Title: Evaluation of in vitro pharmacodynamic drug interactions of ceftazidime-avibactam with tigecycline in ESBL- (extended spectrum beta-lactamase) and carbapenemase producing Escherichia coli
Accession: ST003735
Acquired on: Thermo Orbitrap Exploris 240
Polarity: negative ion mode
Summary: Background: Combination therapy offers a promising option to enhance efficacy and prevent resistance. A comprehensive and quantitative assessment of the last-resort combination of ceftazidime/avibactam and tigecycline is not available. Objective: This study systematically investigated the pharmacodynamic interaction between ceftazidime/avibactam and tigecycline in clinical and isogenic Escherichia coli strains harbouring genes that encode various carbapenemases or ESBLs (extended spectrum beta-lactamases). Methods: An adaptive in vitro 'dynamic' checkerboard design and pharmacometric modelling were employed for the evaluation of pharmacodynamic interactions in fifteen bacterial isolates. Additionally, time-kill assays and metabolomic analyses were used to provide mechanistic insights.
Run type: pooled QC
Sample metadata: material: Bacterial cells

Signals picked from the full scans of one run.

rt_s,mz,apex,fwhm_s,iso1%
422,163.8405,2.3e5,5,-
422,190.8594,1.5e5,6,-
422,167.8345,7.4e4,5,-
423,61.0182,2.0e6,4,-
423,119.0729,6.5e5,3,-
423,136.8633,1.2e5,15,-
424,137.1046,6.9e5,6,-
424,66.0098,9.9e4,5,-
424,106.0412,9.5e4,3,-
424,187.0100,9.4e4,17,16
425,114.0561,8.8e5,3,-
425,132.8679,4.7e5,6,-
427,137.1046,5.4e5,29,-
427,202.0291,1.3e5,19,-
428,132.8680,5.1e5,6,-
428,217.0499,7.8e4,11,-
429,121.0886,2.1e6,3,-
429,114.0561,2.0e6,4,-
429,267.1463,1.0e5,12,-
430,116.0718,5.7e5,6,-
430,171.8344,3.1e5,8,-
430,121.0886,1.9e6,4,-
430,249.9199,2.7e5,9,7
430,247.9230,2.1e5,9,-
430,201.0760,1.5e5,11,-
430,199.8513,1.1e5,14,-
431,146.9661,9.3e5,8,-
431,252.9398,3.2e5,9,-
431,240.9697,2.0e5,14,9
431,236.9714,9.6e4,15,-
432,156.9912,7.8e5,4,-
432,195.8553,5.5e5,14,-
432,254.9367,3.9e5,10,8
432,234.9759,2.1e5,16,-
432,196.0592,1.0e5,10,-
432,258.9326,7.5e4,9,-
432,235.9737,3.9e5,16,7
432,179.0382,1.0e5,6,-
432,244.9653,7.3e4,14,-
433,61.0181,2.2e6,12,-
